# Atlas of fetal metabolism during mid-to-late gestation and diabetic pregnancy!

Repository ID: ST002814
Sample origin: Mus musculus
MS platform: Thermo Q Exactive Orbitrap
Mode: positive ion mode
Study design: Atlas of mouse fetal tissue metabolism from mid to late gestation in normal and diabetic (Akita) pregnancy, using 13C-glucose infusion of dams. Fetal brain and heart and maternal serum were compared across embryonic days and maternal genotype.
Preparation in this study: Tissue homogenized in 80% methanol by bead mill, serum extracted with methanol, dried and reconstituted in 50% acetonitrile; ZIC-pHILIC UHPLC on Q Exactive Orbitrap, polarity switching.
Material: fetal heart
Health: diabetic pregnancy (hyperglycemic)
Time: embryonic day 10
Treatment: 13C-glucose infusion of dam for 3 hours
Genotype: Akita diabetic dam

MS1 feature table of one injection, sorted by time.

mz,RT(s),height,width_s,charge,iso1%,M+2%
315.1585,724,3.4e4,34,-,-,-
337.1822,724,3.2e4,20,-,-,-
212.0113,724,3.2e4,44,-,-,-
413.1648,724,2.5e4,17,-,-,-
337.1700,724,2.2e4,20,-,-,-
174.1240,724,2.1e4,24,-,-,-
207.0510,724,2.0e4,27,-,-,-
353.1474,724,2.0e4,20,-,-,-
347.0743,724,1.8e4,27,-,-,-
225.0527,724,1.8e4,31,-,-,-
207.0923,724,1.8e4,24,-,-,-
249.0674,724,1.7e4,34,-,-,-
475.1698,724,1.7e4,17,-,-,-
477.2709,724,1.6e4,14,-,-,-
447.0342,724,1.5e4,24,-,-,-
289.0413,724,1.5e4,31,-,-,-
174.1127,724,1.5e4,437,-,-,-
340.1902,724,1.4e4,14,-,-,-
317.2187,724,1.4e4,14,-,-,-
195.0918,724,1.4e4,27,-,-,-
345.0488,724,1.3e4,24,-,-,-
225.0903,724,1.3e4,20,-,-,-
449.0228,724,1.3e4,20,-,-,-
431.0122,724,1.2e4,31,-,-,-
324.0632,724,1.2e4,31,-,-,-
228.1193,724,1.1e4,20,-,-,-
435.1464,724,1.1e4,14,-,-,-
283.0366,724,1.0e4,27,-,-,-
385.0295,724,1.0e4,20,-,-,-
285.0695,724,9.9e3,31,-,-,-
172.1129,724,8.8e3,17,-,-,-
373.0704,724,8.7e3,24,-,-,-
112.0762,724,8.4e3,41,-,-,-
209.0693,724,8.1e3,81,-,-,-
329.0641,724,7.8e3,24,-,-,-
150.0269,724,7.7e3,68,-,-,-
529.0259,724,7.3e3,24,-,-,-
551.0080,724,7.2e3,20,-,-,-
416.0281,724,7.1e3,38,-,-,-
144.1385,724,6.9e3,379,-,-,-
384.2211,724,6.5e3,86,-,-,-
353.2072,724,6.0e3,65,-,-,-
187.1080,724,6.0e3,277,-,-,-
346.0451,724,5.9e3,20,-,-,-
159.1494,724,5.8e3,95,-,-,-
217.1798,724,5.8e3,178,-,-,-
157.0861,724,5.8e3,290,-,-,-
118.0728,724,5.8e3,133,-,-,-
250.1014,724,5.6e3,20,-,-,-
160.1082,724,5.4e3,172,-,-,-
264.1593,724,5.4e3,119,-,-,-
124.0439,724,5.3e3,54,-,-,-
139.1120,724,5.0e3,76,-,-,-
153.0912,724,4.4e3,70,-,-,-
147.1314,728,1.4e5,20,-,-,-
147.0648,728,1.2e5,20,-,-,-
212.1277,728,5.8e4,62,-,-,-
212.0581,728,3.7e4,14,-,-,-
212.0141,728,3.4e4,20,-,-,-
266.0789,728,3.1e4,31,-,-,-
147.1013,728,2.2e4,20,-,-,-
147.1257,728,2.0e4,20,-,-,-
243.1377,728,1.9e4,27,-,-,-
427.0410,728,1.4e4,27,-,-,-
273.0686,728,1.3e4,27,-,-,-
244.0971,728,1.1e4,27,-,-,-
295.0935,728,7.6e3,24,-,-,-
128.0709,728,7.0e3,115,-,-,-
317.0754,728,6.8e3,24,-,-,-
473.0301,728,6.7e3,20,-,-,-
151.1120,728,6.7e3,245,-,-,-
172.1698,728,6.4e3,283,-,-,-
164.0919,728,6.2e3,213,-,-,-
146.1177,728,5.9e3,303,-,-,-
271.0864,728,5.5e3,17,-,-,-
220.1778,728,5.4e3,157,-,-,-
221.0743,728,5.2e3,101,-,-,-
261.1061,728,5.0e3,17,-,-,-
462.1460,728,4.9e3,48,-,-,-
246.2430,728,4.4e3,125,-,-,-
104.0430,728,4.4e3,27,-,-,-
226.1594,728,4.1e3,41,-,-,-
147.0667,731,8.9e4,17,-,-,-
147.1617,731,5.4e4,27,-,-,-
147.1204,731,5.3e4,24,-,-,-
111.0922,731,8.1e3,54,-,-,-
395.0531,731,8.1e3,24,-,-,-
230.1751,731,6.8e3,325,-,-,-
200.1284,731,5.7e3,270,-,-,-
153.0509,731,5.3e3,68,-,-,-
161.0924,731,5.1e3,161,-,-,-
270.1813,734,6.7e3,20,-,-,-
171.0888,734,6.6e3,77,-,-,-
212.1181,738,9.2e3,65,-,-,-
200.2013,738,5.9e3,348,-,-,-
272.2586,738,4.7e3,169,-,-,-
166.0646,741,2.2e4,277,-,-,-
508.0030,741,4.7e3,17,-,-,-
212.0585,744,3.3e4,13,-,-,-
165.0677,744,1.7e4,277,-,-,-
165.0708,744,8.1e3,162,-,-,-
212.1150,744,7.5e3,55,-,-,-
139.0504,744,7.0e3,206,-,-,-
238.0920,744,5.8e3,111,-,-,-
366.9173,744,5.5e3,81,-,-,-
198.1493,744,5.2e3,140,-,-,-
298.2742,744,5.1e3,106,-,-,-
322.0770,748,8.0e4,20,1,14,-
175.1796,748,4.3e4,34,-,-,-
175.0861,748,3.0e4,13,-,-,-
344.0589,748,2.9e4,17,-,-,-
175.1025,748,1.8e4,23,-,-,-
212.0511,748,1.4e4,59,-,-,-
178.9864,748,5.3e3,158,-,-,-
185.1173,748,5.1e3,123,-,-,-
210.1858,748,4.8e3,20,-,-,-
189.1488,748,4.8e3,62,-,-,-
215.1576,748,4.7e3,165,-,-,-
216.1963,748,4.6e3,20,-,-,-
92.0712,748,4.6e3,154,-,-,-
167.1069,748,4.5e3,182,-,-,-
100.0399,748,4.1e3,144,-,-,-
175.1455,751,1.2e5,20,1,7,-
123.0407,751,9.4e4,294,1,12,-
175.1271,751,8.7e4,23,-,-,-
180.0446,751,4.3e4,365,-,-,-
97.9919,751,4.2e4,365,-,-,-
175.1294,751,3.6e4,23,-,-,-
175.1504,751,3.4e4,27,-,-,-
386.2069,751,2.4e4,23,-,-,-
175.1316,751,1.6e4,27,-,-,-
180.1596,751,1.3e4,306,-,-,-
396.9162,751,1.3e4,158,-,-,-
183.0981,751,1.1e4,196,-,-,-
171.1381,751,1.1e4,72,-,-,-
295.9729,751,9.3e3,99,-,-,-
152.1283,751,9.0e3,259,-,-,-
179.0907,751,7.9e3,20,-,-,-
300.9288,751,6.8e3,113,-,-,-
187.0967,751,6.4e3,264,-,-,-
253.0964,751,6.3e3,23,-,-,-
82.0144,751,6.2e3,55,-,-,-
235.0568,751,6.2e3,13,-,-,-
136.0759,751,6.1e3,284,-,-,-
354.2848,751,6.0e3,67,-,-,-
206.1027,751,6.0e3,158,-,-,-
299.2582,751,6.0e3,58,-,-,-
357.9731,751,5.6e3,63,-,-,-
179.1068,751,5.0e3,63,-,-,-
295.2382,751,4.2e3,41,-,-,-
170.1292,751,4.1e3,47,-,-,-
536.1654,751,4.0e3,30,-,-,-
197.1537,751,3.9e3,59,-,-,-
237.1235,751,3.9e3,31,-,-,-
176.1167,755,2.0e5,27,1,5,-
197.1011,755,1.6e5,23,1,6,-
164.0671,755,1.5e5,280,-,-,-
158.0926,755,7.2e4,27,-,-,-
219.0830,755,4.2e4,23,-,-,-
238.1149,755,2.9e4,23,-,-,-
219.1089,755,2.9e4,23,-,-,-
130.0978,755,2.0e4,37,-,-,-
70.0653,755,1.9e4,27,-,-,-
254.0925,755,1.8e4,23,-,-,-
295.0778,755,1.3e4,23,-,-,-
280.9353,755,1.2e4,129,-,-,-
201.1162,755,1.2e4,23,-,-,-
167.0473,755,1.0e4,119,-,-,-
237.0813,755,1.0e4,23,-,-,-
202.9580,755,7.4e3,51,-,-,-
177.9576,755,6.9e3,143,-,-,-
257.1689,755,6.9e3,206,-,-,-
500.8901,755,6.0e3,71,-,-,-
180.1020,755,5.9e3,161,-,-,-
417.9571,755,5.6e3,63,-,-,-
358.9123,755,5.6e3,42,-,-,-
495.9345,755,5.4e3,63,-,-,-
276.0743,755,5.3e3,13,-,-,-
331.0024,755,5.0e3,74,-,-,-
190.1441,755,4.9e3,30,-,-,-
346.9243,755,4.7e3,23,-,-,-
502.8790,755,4.5e3,41,-,-,-
240.1710,755,4.0e3,20,-,-,-
317.0274,755,3.9e3,63,-,-,-
175.1821,758,6.5e4,13,-,-,-
175.1428,758,6.3e4,27,1,13,-
175.0595,758,5.9e4,23,-,-,-
313.9833,758,1.5e4,136,-,-,-
213.0750,758,1.1e4,23,-,-,-
324.8987,758,8.2e3,123,-,-,-
250.1803,758,7.7e3,133,-,-,-
380.8942,758,7.2e3,116,-,-,-
140.0214,758,7.2e3,284,-,-,-
320.9275,758,6.5e3,129,-,-,-
100.0249,758,6.1e3,189,-,-,-
370.2337,758,5.6e3,133,-,-,-
174.1492,758,5.2e3,192,-,-,-
206.1394,758,5.0e3,56,-,-,-
199.0758,758,4.9e3,88,-,-,-
295.1191,758,4.8e3,17,-,-,-
